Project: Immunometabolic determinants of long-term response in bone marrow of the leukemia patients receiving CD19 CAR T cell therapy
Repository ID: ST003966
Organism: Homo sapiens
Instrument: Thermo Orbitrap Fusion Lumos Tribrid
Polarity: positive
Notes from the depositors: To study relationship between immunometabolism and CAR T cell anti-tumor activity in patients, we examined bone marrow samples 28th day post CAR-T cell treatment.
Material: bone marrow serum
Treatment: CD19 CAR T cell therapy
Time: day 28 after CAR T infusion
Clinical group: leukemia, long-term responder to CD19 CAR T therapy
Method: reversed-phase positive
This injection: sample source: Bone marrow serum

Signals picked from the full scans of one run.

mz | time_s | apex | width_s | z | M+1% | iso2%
856.5852 | 686 | 1.6e6 | 8 | 1 | 76 | -
448.2543 | 686 | 1.6e6 | 10 | - | - | -
383.1679 | 686 | 1.6e6 | 9 | - | - | -
523.4357 | 686 | 1.6e6 | 5 | - | - | -
519.4035 | 686 | 1.6e6 | 8 | - | - | -
482.3242 | 686 | 1.5e6 | 14 | - | - | -
999.2888 | 686 | 1.4e6 | 11 | 1 | 93 | -
545.4181 | 686 | 1.4e6 | 3 | - | - | -
464.2852 | 686 | 1.4e6 | 11 | - | - | -
453.2098 | 686 | 1.4e6 | 9 | - | - | -
395.1678 | 686 | 1.4e6 | 7 | - | - | -
339.1812 | 686 | 1.3e6 | 4 | - | - | -
355.1733 | 686 | 1.2e6 | 10 | - | - | -
444.2958 | 686 | 1.2e6 | 19 | - | - | -
483.2564 | 686 | 1.1e6 | 5 | - | - | -
266.1387 | 686 | 1.1e6 | 26 | - | - | -
348.2382 | 686 | 1.1e6 | 14 | - | - | -
437.2151 | 686 | 1.1e6 | 10 | - | - | -
725.3636 | 686 | 1.1e6 | 3 | - | - | -
341.1575 | 686 | 1.0e6 | 10 | - | - | -
725.5573 | 686 | 1.0e6 | 5 | - | - | -
409.1835 | 686 | 9.6e5 | 10 | - | - | -
444.2594 | 686 | 9.4e5 | 11 | - | - | -
512.4314 | 686 | 9.3e5 | 8 | - | - | -
492.3172 | 686 | 9.1e5 | 13 | - | - | -
879.6076 | 686 | 9.0e5 | 11 | - | - | -
450.2700 | 686 | 8.8e5 | 3 | - | - | -
460.2538 | 686 | 8.6e5 | 12 | - | - | -
362.2538 | 686 | 8.5e5 | 15 | - | - | -
381.1520 | 686 | 8.4e5 | 5 | - | - | -
325.1260 | 686 | 8.3e5 | 6 | - | - | -
511.2513 | 686 | 8.3e5 | 8 | - | - | -
559.3969 | 686 | 8.2e5 | 7 | - | - | -
754.5372 | 687 | 4.1e6 | 4 | 1 | 39 | -
832.5816 | 687 | 4.0e6 | 3 | 1 | 49 | -
517.3867 | 687 | 3.4e6 | 3 | 1 | 32 | -
610.5044 | 687 | 3.0e6 | 9 | - | - | -
679.4398 | 687 | 2.8e6 | 3 | - | - | -
591.4602 | 687 | 2.6e6 | 3 | 1 | 48 | -
360.2382 | 687 | 2.6e6 | 26 | - | - | -
633.4703 | 687 | 2.2e6 | 4 | 1 | 39 | -
406.2439 | 687 | 2.1e6 | 18 | - | - | -
434.2750 | 687 | 2.0e6 | 11 | - | - | -
418.2803 | 687 | 1.8e6 | 18 | - | - | -
411.1994 | 687 | 1.7e6 | 9 | - | - | -
835.6038 | 687 | 1.7e6 | 5 | - | - | -
360.2018 | 687 | 1.7e6 | 21 | - | - | -
758.3723 | 687 | 1.6e6 | 4 | - | - | -
388.2331 | 687 | 1.5e6 | 17 | - | - | -
388.2698 | 687 | 1.4e6 | 18 | - | - | -
497.2730 | 687 | 1.4e6 | 7 | - | - | -
383.2054 | 687 | 1.3e6 | 8 | - | - | -
395.2048 | 687 | 1.3e6 | 10 | - | - | -
430.2800 | 687 | 1.3e6 | 26 | - | - | -
541.3864 | 687 | 1.2e6 | 6 | - | - | -
477.3934 | 687 | 1.2e6 | 8 | - | - | -
788.5547 | 687 | 1.2e6 | 9 | - | - | -
441.2097 | 687 | 1.1e6 | 8 | - | - | -
505.4248 | 687 | 1.1e6 | 4 | - | - | -
294.1338 | 687 | 1.1e6 | 18 | - | - | -
488.2853 | 687 | 1.0e6 | 11 | - | - | -
631.4554 | 687 | 9.1e5 | 8 | - | - | -
465.2464 | 687 | 8.7e5 | 11 | - | - | -
533.3815 | 687 | 8.7e5 | 5 | - | - | -
1295.3642 | 687 | 8.6e5 | 18 | 1 | 95 | -
516.3166 | 687 | 8.5e5 | 4 | - | - | -
982.2757 | 687 | 8.1e5 | 5 | - | - | -
495.4044 | 687 | 1.5e6 | 8 | - | - | -
300.1809 | 687 | 1.4e6 | 22 | - | - | -
423.2359 | 687 | 1.4e6 | 9 | - | - | -
364.2332 | 687 | 1.4e6 | 21 | - | - | -
358.2225 | 687 | 1.4e6 | 23 | - | - | -
610.1843 | 687 | 1.3e6 | 10 | - | - | -
453.2464 | 687 | 1.1e6 | 7 | - | - | -
413.2158 | 687 | 9.4e5 | 6 | - | - | -
439.1942 | 687 | 9.3e5 | 7 | - | - | -
279.1204 | 687 | 9.1e5 | 7 | - | - | -
405.2674 | 687 | 9.0e5 | 6 | - | - | -
136.0215 | 687 | 8.3e5 | 55 | - | - | -
399.1995 | 687 | 8.2e5 | 14 | - | - | -
809.3624 | 688 | 9.3e5 | 7 | - | - | -
122.0964 | 689 | 5.9e6 | 23 | - | - | -
829.7763 | 689 | 1.1e6 | 8 | - | - | -
760.5299 | 689 | 8.8e5 | 8 | - | - | -
733.5139 | 689 | 1.8e6 | 7 | - | - | -
838.5804 | 689 | 1.4e6 | 14 | - | - | -
800.3575 | 689 | 1.4e6 | 6 | - | - | -
302.1965 | 690 | 2.2e6 | 25 | - | - | -
724.5076 | 690 | 1.1e6 | 6 | - | - | -
779.9449 | 690 | 9.8e5 | 4 | - | - | -
743.1855 | 690 | 9.6e5 | 8 | - | - | -
178.2874 | 690 | 3.8e6 | 4 | - | - | -
762.3331 | 690 | 9.3e5 | 8 | - | - | -
926.6427 | 691 | 1.3e6 | 5 | - | - | -
782.2084 | 691 | 1.1e6 | 5 | - | - | -
718.5028 | 691 | 9.6e5 | 7 | - | - | -
573.4514 | 691 | 1.3e6 | 22 | - | - | -
597.4490 | 691 | 1.0e6 | 3 | - | - | -
771.3392 | 691 | 8.9e5 | 8 | - | - | -
633.4714 | 691 | 8.8e5 | 7 | - | - | -
249.1479 | 692 | 3.4e6 | 3 | - | - | -
387.7753 | 692 | 1.5e6 | 2 | - | - | -
468.4411 | 692 | 2.3e6 | 4 | - | - | -
423.3839 | 692 | 1.6e6 | 4 | - | - | -
745.5197 | 692 | 1.3e6 | 3 | - | - | -
316.2120 | 692 | 1.3e6 | 33 | - | - | -
782.7466 | 692 | 1.1e6 | 8 | - | - | -
689.4876 | 692 | 1.1e6 | 4 | - | - | -
800.5575 | 692 | 1.1e6 | 7 | - | - | -
820.9717 | 692 | 1.0e6 | 6 | - | - | -
775.5346 | 692 | 9.8e5 | 9 | - | - | -
405.3729 | 692 | 8.2e5 | 22 | - | - | -
821.5694 | 692 | 8.2e5 | 7 | - | - | -
715.7045 | 693 | 9.9e5 | 7 | - | - | -
284.2948 | 693 | 9.3e5 | 3 | - | - | -
841.1843 | 693 | 9.1e5 | 4 | - | - | -
820.7710 | 693 | 9.0e5 | 6 | - | - | -
864.5984 | 693 | 8.5e5 | 4 | - | - | -
774.5399 | 694 | 1.2e6 | 15 | - | - | -
791.5518 | 694 | 1.0e6 | 4 | - | - | -
744.9237 | 694 | 9.2e5 | 5 | - | - | -
695.0912 | 694 | 8.8e5 | 3 | - | - | -
734.5025 | 694 | 8.8e5 | 4 | - | - | -
146.9803 | 694 | 5.0e6 | 32 | - | - | -
753.5253 | 694 | 1.0e6 | 9 | - | - | -
674.4827 | 694 | 9.8e5 | 4 | - | - | -
726.1725 | 694 | 8.3e5 | 3 | - | - | -
783.1480 | 695 | 9.8e5 | 6 | - | - | -
581.2398 | 695 | 4.3e6 | 3 | 1 | 48 | -
283.1078 | 695 | 2.8e6 | 3 | - | - | -
1169.5310 | 695 | 1.9e6 | 3 | 1 | 59 | -
642.1891 | 695 | 1.5e6 | 4 | 1 | 53 | -
1168.5238 | 695 | 1.4e6 | 2 | - | - | -
284.1156 | 695 | 1.1e6 | 3 | - | - | -
812.1694 | 695 | 1.1e6 | 6 | - | - | -
774.1422 | 695 | 1.1e6 | 7 | - | - | -
641.1908 | 695 | 8.2e5 | 2 | - | - | -
603.2217 | 696 | 1.6e6 | 2 | - | - | -
607.2530 | 696 | 1.3e6 | 4 | - | - | -
788.5506 | 696 | 1.2e6 | 6 | - | - | -
820.5707 | 696 | 8.6e5 | 4 | - | - | -
563.4284 | 696 | 5.4e6 | 3 | 1 | 31 | -
178.2890 | 696 | 3.5e6 | 7 | - | - | -
281.2475 | 696 | 1.1e6 | 4 | - | - | -
579.4266 | 696 | 1.0e6 | 3 | - | - | -
592.4637 | 697 | 1.0e6 | 10 | - | - | -
685.4360 | 697 | 1.0e6 | 5 | - | - | -
746.0845 | 698 | 1.5e6 | 4 | 2 | 86 | -
249.1479 | 699 | 4.9e6 | 5 | - | - | -
100.5107 | 699 | 3.8e6 | 2 | - | - | -
249.6473 | 699 | 3.3e6 | 6 | - | - | -
250.1452 | 699 | 1.9e6 | 8 | - | - | -
190.9988 | 699 | 1.3e6 | 6 | - | - | -
587.4021 | 699 | 9.7e5 | 3 | 2 | 90 | -
739.6062 | 699 | 4.0e6 | 3 | 1 | 41 | -
376.3422 | 699 | 3.2e6 | 3 | - | - | -
566.4302 | 699 | 2.9e6 | 3 | - | - | -
267.2683 | 699 | 1.2e6 | 2 | - | - | -
767.0573 | 699 | 9.8e5 | 2 | - | - | -
386.2752 | 699 | 9.6e5 | 3 | - | - | -
568.4278 | 700 | 5.8e6 | 3 | 1 | 48 | -
575.4670 | 700 | 5.0e6 | 7 | 1 | 37 | -
284.2949 | 700 | 4.0e6 | 3 | 1 | 20 | -
597.4491 | 700 | 2.7e6 | 7 | 1 | 41 | -
610.5042 | 700 | 1.7e6 | 6 | 1 | 35 | -
543.4024 | 700 | 9.8e5 | 4 | - | - | -
391.3572 | 700 | 9.2e5 | 15 | - | - | -
505.4251 | 700 | 8.9e5 | 11 | - | - | -
637.5015 | 700 | 8.6e5 | 7 | - | - | -
593.4770 | 700 | 3.6e6 | 6 | 1 | 34 | -
559.4720 | 700 | 2.6e6 | 16 | - | - | -
591.4601 | 700 | 2.4e6 | 7 | - | - | -
411.1993 | 700 | 9.4e5 | 7 | - | - | -
599.4643 | 700 | 8.2e5 | 5 | - | - | -
371.1012 | 701 | 4.1e6 | 2 | 1 | 28 | -
355.0700 | 701 | 3.5e6 | 3 | - | - | -
178.2878 | 701 | 3.2e6 | 3 | - | - | -
445.1203 | 701 | 1.8e6 | 2 | - | - | -
762.5315 | 701 | 1.6e6 | 3 | - | - | -
745.5205 | 701 | 1.3e6 | 8 | - | - | -
595.4336 | 701 | 1.2e6 | 3 | - | - | -
794.5561 | 701 | 1.2e6 | 7 | - | - | -
248.0590 | 701 | 1.1e6 | 2 | - | - | -
718.5029 | 701 | 9.9e5 | 4 | - | - | -
223.0638 | 701 | 9.2e5 | 3 | - | - | -
506.2953 | 701 | 8.2e5 | 9 | - | - | -
656.2263 | 701 | 4.7e6 | 3 | 1 | 56 | 33
852.9944 | 701 | 1.0e6 | 6 | - | - | -
310.3106 | 702 | 1.2e6 | 2 | - | - | -
728.5090 | 702 | 9.1e5 | 6 | - | - | -
777.5423 | 702 | 1.3e6 | 9 | - | - | -
765.1370 | 702 | 1.2e6 | 4 | - | - | -
736.1186 | 702 | 9.4e5 | 5 | - | - | -
786.5407 | 702 | 9.2e5 | 5 | - | - | -
537.1918 | 703 | 8.7e5 | 3 | - | - | -
178.2910 | 704 | 1.6e6 | 7 | - | - | -
372.2381 | 704 | 9.9e5 | 29 | - | - | -
111.5218 | 704 | 1.4e6 | 14 | - | - | -
595.4934 | 705 | 4.1e6 | 15 | 1 | 51 | -
747.5258 | 705 | 1.1e6 | 14 | - | - | -
